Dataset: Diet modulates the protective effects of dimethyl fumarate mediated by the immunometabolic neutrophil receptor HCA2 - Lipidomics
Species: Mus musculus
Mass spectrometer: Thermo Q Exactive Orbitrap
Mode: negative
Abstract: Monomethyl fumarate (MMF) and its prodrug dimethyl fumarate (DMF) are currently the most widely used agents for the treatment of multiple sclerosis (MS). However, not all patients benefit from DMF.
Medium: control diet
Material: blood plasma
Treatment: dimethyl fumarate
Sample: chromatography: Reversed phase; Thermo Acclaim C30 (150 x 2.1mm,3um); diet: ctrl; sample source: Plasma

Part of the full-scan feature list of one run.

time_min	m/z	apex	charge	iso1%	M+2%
16.77	1012.6568	1.6e5	1	59	-
16.77	1080.6430	1.6e5	1	63	-
16.77	1277.5705	1.5e5	1	52	32
16.77	1027.6047	1.5e5	1	54	-
16.77	2218.2788	1.5e5	1	104	71
16.77	1022.7606	1.4e5	1	53	-
16.77	1345.5578	1.4e5	1	47	-
16.77	1216.6180	1.4e5	1	54	-
16.77	1148.6284	1.3e5	1	75	-
16.77	862.6569	1.3e5	1	55	-
16.77	686.4265	1.2e5	1	68	-
16.77	1019.6363	1.0e5	1	95	-
16.77	989.6483	1.0e5	-	-	-
16.77	971.7067	9.4e4	-	-	-
16.77	1095.5923	9.2e4	1	59	-
16.77	658.3938	9.1e4	1	42	-
16.77	2072.2768	8.5e4	1	81	-
16.77	1010.8272	8.1e4	1	83	-
16.77	512.8000	8.0e4	-	-	-
16.77	2097.3206	7.9e4	-	-	-
16.77	1125.6262	7.9e4	1	68	-
16.77	1195.7786	7.7e4	-	-	-
16.77	1413.5452	7.6e4	1	72	-
16.77	800.6154	7.2e4	-	-	-
16.77	1529.5345	5.9e4	1	80	65
16.77	498.7850	5.4e4	-	-	-
16.77	1231.5638	5.4e4	-	-	-
16.77	1481.5344	5.2e4	-	-	-
16.77	664.6259	4.9e4	-	-	-
16.77	1801.3316	4.8e4	-	-	-
16.77	1407.5796	4.6e4	-	-	-
16.77	495.4789	4.6e4	-	-	-
16.77	1380.6315	4.5e4	-	-	-
16.77	956.6596	3.4e4	-	-	-
16.81	1335.6030	5.7e5	1	71	25
16.81	1403.5903	4.3e5	1	65	25
16.81	872.6791	3.4e5	-	-	-
16.81	1471.5792	2.7e5	1	67	32
16.81	1209.5843	1.7e5	1	57	-
16.81	888.6714	1.6e5	1	54	-
16.81	708.6518	1.5e5	1	55	-
16.81	1485.5959	1.4e5	1	78	-
16.81	1325.5748	1.1e5	1	64	61
16.81	959.6164	1.0e5	-	-	-
16.81	2286.2610	9.8e4	1	105	83
16.81	394.8909	9.6e4	-	-	-
16.81	1352.5917	9.4e4	1	64	-
16.81	754.6560	9.4e4	-	-	-
16.81	1175.6690	8.9e4	1	67	-
16.81	1549.5237	6.9e4	-	-	-
16.81	1397.5691	6.6e4	-	-	-
16.81	1291.5851	6.3e4	-	-	-
16.81	1427.5635	5.3e4	-	-	-
16.81	1339.5919	5.0e4	-	-	-
16.81	2232.2732	4.9e4	-	-	-
16.81	828.5743	4.7e4	-	-	-
16.81	523.5101	3.9e4	-	-	-
16.81	742.4890	3.8e4	-	-	-
16.85	682.6367	2.2e5	1	42	-
16.85	1539.5665	2.0e5	-	-	-
16.85	1607.5577	1.2e5	-	-	-
16.85	997.7473	1.1e5	-	-	-
16.85	996.7435	1.1e5	-	-	-
16.85	1189.7660	9.6e4	1	65	-
16.85	1553.5831	9.3e4	-	-	-
16.85	1461.5502	8.6e4	1	65	47
16.85	1675.5427	6.9e4	1	80	-
16.85	1394.5649	6.5e4	-	-	-
16.85	1489.5765	4.4e4	-	-	-
16.87	771.6409	1.2e5	-	-	-
16.87	779.5795	8.6e4	-	-	-
16.87	1807.3516	7.9e4	-	-	-
16.87	1875.3400	6.3e4	1	152	-
16.87	1944.3297	6.1e4	-	-	-
16.87	1447.6155	5.0e4	-	-	-
16.87	2011.3150	4.1e4	-	-	-
16.90	900.7169	4.1e5	1	61	17
16.90	992.6656	3.7e5	1	60	17
16.90	870.7048	1.7e5	1	51	-
16.90	1104.8681	1.6e5	1	64	30
16.90	1060.6511	1.3e5	1	59	-
16.90	1740.3677	1.1e5	-	-	-
16.90	1671.3804	9.4e4	1	94	48
16.90	1196.6297	6.5e4	-	-	-
16.90	888.7171	6.4e4	-	-	-
16.90	938.6301	5.9e4	-	-	-
16.90	1114.5744	5.1e4	1	67	-
16.90	974.5880	4.5e4	-	-	-
16.90	1034.7581	4.4e4	-	-	-
16.90	970.6701	3.8e4	-	-	-
16.93	852.6130	1.6e5	1	47	-
16.93	978.5977	8.4e4	1	45	-
16.93	910.6105	8.0e4	1	66	-
16.93	920.6015	6.7e4	1	58	-
16.93	687.5386	6.6e4	-	-	-
16.93	988.5889	6.2e4	1	45	-
16.93	914.6486	5.9e4	1	69	-
16.93	1128.6404	5.9e4	-	-	-
16.93	956.6125	5.2e4	-	-	-
16.93	1046.5854	3.9e4	-	-	-
16.93	878.6737	3.8e4	-	-	-
16.93	973.5919	3.5e4	-	-	-
16.96	1171.7838	9.3e4	1	71	28
16.96	984.7441	7.6e4	1	73	-
16.96	1029.7645	6.2e4	1	63	-
16.96	806.6083	3.8e4	-	-	-
16.96	408.9075	3.6e4	-	-	-
16.96	1056.5771	3.4e4	-	-	-
16.98	692.6224	6.0e5	1	44	-
16.98	648.6325	4.7e5	1	42	12
16.98	646.6165	3.5e5	1	47	-
16.98	709.6129	1.8e5	-	-	-
16.98	682.5936	1.7e5	-	-	-
16.98	686.6072	7.5e4	1	47	-
16.98	699.5384	7.4e4	-	-	-
16.98	1055.7817	4.2e4	1	71	-
17.01	694.6382	7.0e5	1	49	13
17.01	938.6907	3.5e5	1	62	24
17.01	711.6288	2.3e5	1	53	-
17.01	684.6119	1.8e5	-	-	-
17.01	1006.6791	7.5e4	1	72	-
17.01	1074.6678	4.2e4	1	65	-
17.04	976.7405	8.0e4	1	68	-
17.06	1066.7522	4.2e4	1	65	-
17.06	754.5802	3.4e4	-	-	-
17.10	780.5960	1.7e5	1	54	21
17.10	998.7641	1.1e5	1	75	22
17.10	1147.7844	6.3e4	1	84	41
17.13	1002.7573	4.4e4	1	67	-
17.15	622.6179	5.2e5	1	43	11
17.15	685.6143	3.4e5	1	43	12
17.15	658.5952	2.8e5	1	40	31
17.15	706.6399	1.9e5	1	59	-
17.15	660.6338	1.2e5	1	45	-
17.15	696.6110	6.9e4	-	-	-
17.15	723.6304	6.9e4	1	49	-
17.19	810.6431	1.3e5	1	54	-
17.19	844.6475	5.6e4	1	29	-
17.19	772.6261	3.9e4	1	52	-
17.25	930.7026	4.2e4	1	37	-
17.28	952.7432	6.0e4	1	64	-
17.31	984.7467	6.6e5	1	69	22
17.31	914.6904	4.7e5	1	60	19
17.31	555.4802	1.7e5	1	42	-
17.31	1052.7331	1.3e5	1	60	-
17.31	982.6782	9.5e4	1	58	-
17.31	858.7125	9.4e4	-	-	-
17.31	756.5942	8.5e4	1	48	-
17.31	1120.7200	7.3e4	1	68	-
17.31	1050.6666	5.9e4	1	63	-
17.31	978.7583	5.0e4	1	65	-
17.31	974.7645	4.3e4	1	66	-
17.31	812.7019	4.3e4	-	-	-
17.31	1256.6940	4.3e4	1	62	-
17.31	863.7165	3.6e4	-	-	-
17.31	826.6303	3.6e4	-	-	-
17.34	702.6201	6.2e5	1	47	37
17.34	729.6393	4.4e5	1	42	12
17.34	677.5539	3.6e5	1	52	15
17.34	779.5402	1.2e5	1	61	-
17.34	769.5106	1.0e5	1	46	-
17.34	756.6757	8.1e4	1	57	-
17.34	780.6363	7.8e4	1	47	-
17.34	1188.7077	5.4e4	1	66	-
17.34	822.6412	4.5e4	1	53	-
17.34	1118.6534	4.3e4	1	61	-
17.34	830.5467	4.1e4	1	53	-
17.34	828.5464	3.9e4	-	-	-
17.34	960.8302	3.8e4	-	-	-
17.37	1010.7630	2.4e5	1	73	-
17.37	724.6495	1.5e5	1	42	27
17.37	796.5222	1.2e5	1	37	89
17.37	762.5295	8.4e4	-	-	-
17.37	748.6096	6.6e4	1	63	-
17.37	762.5612	6.0e4	-	-	-
17.37	1078.7494	5.4e4	1	74	-
17.37	794.5986	5.4e4	1	60	-
17.37	928.8004	5.3e4	1	80	-
17.37	716.5421	4.3e4	-	-	-
17.37	894.6629	4.2e4	-	-	-
17.37	714.5438	4.1e4	-	-	-
17.37	764.5614	3.6e4	1	72	-
17.41	858.6447	5.7e4	1	44	-
17.41	738.6655	5.4e4	1	48	-
17.41	1085.7807	4.5e4	-	-	-
17.41	1084.7748	3.9e4	-	-	-
17.41	961.7748	3.6e4	1	84	-
17.44	941.7004	2.9e5	1	54	19
17.44	664.6286	4.5e4	1	52	-
17.47	1009.6881	1.5e5	1	53	18
17.47	1077.6761	1.2e5	-	-	-
17.47	813.6896	1.2e5	1	52	16
17.47	1028.7782	3.7e4	-	-	-
17.49	836.6594	6.2e4	1	58	-
17.49	696.6549	4.9e4	1	46	-
17.52	870.7099	3.3e5	1	55	15
17.52	824.7041	1.2e5	1	57	-
17.52	887.6955	4.0e4	1	57	-
17.54	784.6278	9.8e4	1	48	-
17.54	935.7623	4.5e4	1	68	-
17.54	983.7857	3.6e4	-	-	-
17.57	1191.7893	4.4e4	1	75	35
17.57	1220.8545	4.2e4	1	82	38
17.59	1028.7357	1.3e5	1	76	27
17.59	812.6600	9.8e4	1	36	-
17.59	1096.7227	7.2e4	1	59	20
17.59	1164.7111	5.6e4	1	81	-
17.59	1232.6972	4.2e4	1	66	-
17.59	1300.6859	3.7e4	1	73	-
17.59	1009.7542	3.6e4	-	-	-
17.64	986.7647	4.8e5	1	63	21
17.64	678.6459	1.3e5	1	45	-
17.64	1123.7895	1.1e5	1	71	36
17.64	1054.7498	8.5e4	1	72	22
17.64	932.7259	4.9e4	1	60	-
17.64	1122.7367	4.8e4	-	-	-
17.64	1060.7776	4.7e4	1	66	-
17.64	1004.7750	3.9e4	1	71	-
17.64	1190.7256	3.6e4	1	53	-
17.64	706.6412	3.6e4	1	51	-
17.69	834.6446	1.5e5	1	50	-
17.69	1048.7665	8.2e4	1	55	-
17.69	900.7118	7.0e4	1	59	-
17.69	1036.7783	6.5e4	1	69	-
17.69	726.2898	5.3e4	1	48	-
17.69	958.7424	4.8e4	1	63	-
17.69	716.2608	4.2e4	-	-	-
17.69	902.6319	3.5e4	1	54	-
17.71	1013.7818	8.8e4	-	-	-
17.71	1009.8021	5.3e4	1	47	-
17.71	626.3638	4.4e4	1	39	-
17.75	652.6292	9.1e4	1	48	-
17.75	845.6527	9.0e4	1	59	24
17.75	720.6560	7.7e4	1	54	-
17.75	982.7994	7.3e4	1	84	30
17.75	854.6319	6.6e4	1	49	-
17.75	1149.8045	5.5e4	1	73	36
17.75	674.6496	4.2e4	1	44	-
17.75	922.6221	3.5e4	1	57	-
17.75	1028.7809	3.4e4	1	66	-
17.75	669.6199	3.4e4	1	44	-
17.78	636.6340	5.1e5	1	45	11
17.78	699.6301	2.9e5	1	45	11
17.78	672.6113	2.9e5	1	46	33
17.78	786.6435	2.5e5	1	52	14
17.81	936.7486	7.2e4	1	61	-
17.84	736.6859	6.1e4	1	50	-
17.84	963.7663	5.2e4	-	-	-
17.89	680.6594	1.9e5	1	46	12
17.89	726.6652	1.9e5	1	45	13
17.89	716.6362	6.7e4	1	47	39
17.89	810.6446	5.0e4	1	59	-
17.89	743.6554	4.5e4	1	47	-
17.89	530.8680	3.5e4	-	-	-
17.92	836.6575	1.9e5	1	58	16
17.92	874.6926	1.6e5	1	47	17
17.92	666.8439	6.1e4	-	-	-
17.92	816.8334	4.8e4	-	-	-
17.92	904.6455	4.6e4	-	-	-
17.92	612.8716	4.6e4	-	-	-
17.92	1024.7707	4.5e4	1	52	-
17.92	748.8471	4.2e4	-	-	-
17.92	680.8594	4.1e4	-	-	-
17.92	802.8192	4.0e4	-	-	-
17.92	928.7046	3.5e4	-	-	-
17.95	738.6642	2.8e5	1	47	14
17.95	762.6252	2.5e5	1	37	10
17.95	793.5549	2.4e5	1	45	14
17.95	810.5371	2.2e5	1	53	103
17.95	776.5444	1.8e5	1	41	-
17.95	783.5262	1.6e5	1	51	45
17.95	708.6529	1.5e5	1	60	-
17.95	1344.2749	1.4e5	1	96	-
17.95	1334.2460	1.3e5	1	91	69
17.95	808.6150	1.2e5	1	78	-
17.95	942.8149	1.2e5	1	84	29
17.95	776.5764	1.1e5	1	41	75
17.95	814.5323	9.0e4	1	38	-
17.95	771.6651	7.2e4	1	64	31
17.95	756.6748	5.2e4	1	39	-
17.95	392.3905	3.4e4	-	-	-
17.98	1004.7720	1.5e5	1	70	-
17.98	924.7104	1.1e5	1	69	29
17.98	728.5583	8.2e4	1	58	96
17.98	710.6687	6.9e4	1	33	-
17.98	598.8557	6.6e4	-	-	-
17.98	1072.7594	3.6e4	1	97	-
18.01	734.8316	5.5e4	-	-	-
18.05	884.7243	1.4e5	1	55	14
18.05	892.7450	4.7e4	1	54	-
18.05	974.7631	3.8e4	1	61	88
18.07	887.7285	1.1e5	1	53	19
18.07	812.6590	1.1e5	1	50	14
18.07	1030.7880	3.4e4	1	69	-
18.11	859.6684	1.5e5	1	65	-
18.13	890.6911	1.0e5	1	57	17
18.13	885.6892	4.6e4	1	50	-
18.16	980.7764	8.6e4	1	60	21
18.19	916.7083	1.2e5	1	57	20
18.22	1012.7812	6.0e5	1	64	-
18.22	984.6976	3.7e4	1	64	-
18.26	1080.7680	1.2e5	1	61	-
18.26	1148.7557	6.5e4	1	66	-
18.26	1216.7416	5.2e4	1	77	-
18.26	1284.7288	4.2e4	1	70	-
18.33	650.6497	5.2e5	1	45	12
18.33	686.6268	3.2e5	1	46	34
18.33	713.6458	3.0e5	1	46	12
18.33	868.7454	1.2e5	1	66	-
18.33	1038.7947	1.2e5	1	73	-
18.33	666.6450	7.4e4	1	44	-
18.35	886.7398	3.8e4	-	-	-
18.40	740.6821	1.0e5	1	55	-
18.40	862.6147	9.2e4	1	61	21
18.40	879.6047	4.9e4	1	49	-
18.40	766.6977	3.4e4	-	-	-
18.43	694.6757	9.1e4	1	49	-
18.43	986.7995	8.4e4	1	30	-
18.43	1151.8213	8.3e4	1	72	29
18.43	985.8018	7.9e4	-	-	-
18.43	730.6536	3.9e4	1	49	-
18.46	1011.8176	1.1e5	1	67	-
18.46	724.6865	5.5e4	-	-	-
18.46	1532.6755	3.9e4	1	58	-
18.50	662.6495	4.6e5	1	42	10
18.50	698.6265	3.0e5	1	43	30
18.50	725.6456	2.6e5	1	41	10
18.50	1056.7673	1.7e5	1	71	32
18.50	1124.7545	1.0e5	1	62	33
18.50	938.7613	9.4e4	1	53	-
18.50	1192.7412	7.8e4	1	71	42
18.50	1260.7276	7.8e4	1	61	27
18.50	1396.7040	4.8e4	1	68	39
18.50	1464.6886	3.6e4	1	76	48
18.50	1037.7826	3.6e4	-	-	-
18.50	1218.7541	3.4e4	1	74	-
18.54	1014.7943	3.2e5	1	65	-
18.54	844.7454	9.1e4	1	46	-
18.54	1082.7797	7.2e4	1	62	-
18.54	1010.7167	6.8e4	1	69	25
18.54	1328.7151	5.5e4	1	80	34
18.54	1150.7686	3.6e4	1	46	-
18.56	870.7610	5.2e4	-	-	-
18.64	743.6043	1.1e5	1	55	15
18.64	679.5722	6.3e4	1	45	-
18.68	964.7809	1.3e5	1	67	-
18.72	991.7975	8.8e4	-	-	-
18.74	868.7470	4.1e4	-	-	-
18.78	814.6750	4.5e4	1	53	-
18.78	537.5278	3.4e4	1	42	-
18.81	710.6716	9.2e4	1	53	-
18.81	873.6867	6.9e4	1	70	-
18.81	664.6659	4.3e4	1	43	-
18.81	1032.8121	3.6e4	1	84	-
18.85	680.6606	1.3e5	1	48	-
18.85	1036.7313	6.4e4	1	64	33
18.85	505.5017	4.5e4	-	-	-
18.85	966.7908	3.4e4	1	68	-
18.90	676.3992	1.1e5	-	-	-
18.90	648.3681	7.7e4	1	39	34
18.90	704.4299	6.6e4	-	-	-
18.90	658.3967	6.6e4	1	42	-
18.90	986.7167	3.6e4	1	59	31
18.90	708.6920	3.4e4	1	43	-
18.94	738.7031	7.8e4	1	51	-
18.94	784.7096	3.6e4	-	-	-
18.98	722.6721	1.4e5	1	47	12
18.98	676.6658	7.4e4	-	-	-
18.98	712.6435	4.6e4	-	-	-
19.02	731.6031	6.5e4	1	51	-
19.06	1040.8105	2.4e5	1	65	-
19.06	1108.7965	4.6e4	1	80	-
19.06	902.7265	3.5e4	1	68	-
19.09	887.7024	1.3e5	1	66	22
19.11	1012.7300	6.7e4	1	71	-
19.16	1176.8829	3.4e4	1	100	-
19.21	918.7202	4.0e4	1	59	-
19.25	1016.8092	3.2e5	1	71	-
19.25	1042.8243	1.4e5	1	70	-
19.25	966.7895	6.6e4	1	80	-
19.25	1220.7712	5.2e4	1	63	-
19.25	677.4016	4.8e4	-	-	-
19.25	732.4609	4.3e4	-	-	-
19.25	1152.7852	4.2e4	1	75	-
19.25	1110.8103	4.0e4	1	75	-
19.25	848.8678	3.9e4	-	-	-
19.25	690.8852	3.6e4	-	-	-
19.25	705.4333	3.6e4	-	-	-
19.29	1084.7957	7.3e4	1	78	-
19.29	768.7119	7.2e4	1	52	-
19.29	722.7057	5.9e4	1	48	-
19.29	836.8907	4.9e4	-	-	-
19.29	1081.8106	3.6e4	1	74	-
19.33	1013.8287	9.3e4	1	80	25
19.33	1447.9677	3.9e4	1	74	41
19.38	626.8764	5.2e4	-	-	-
19.42	999.7244	2.5e5	1	73	27
19.42	992.8096	8.6e4	1	67	-
19.42	1091.8807	3.9e4	-	-	-
19.42	988.7287	3.9e4	1	68	-
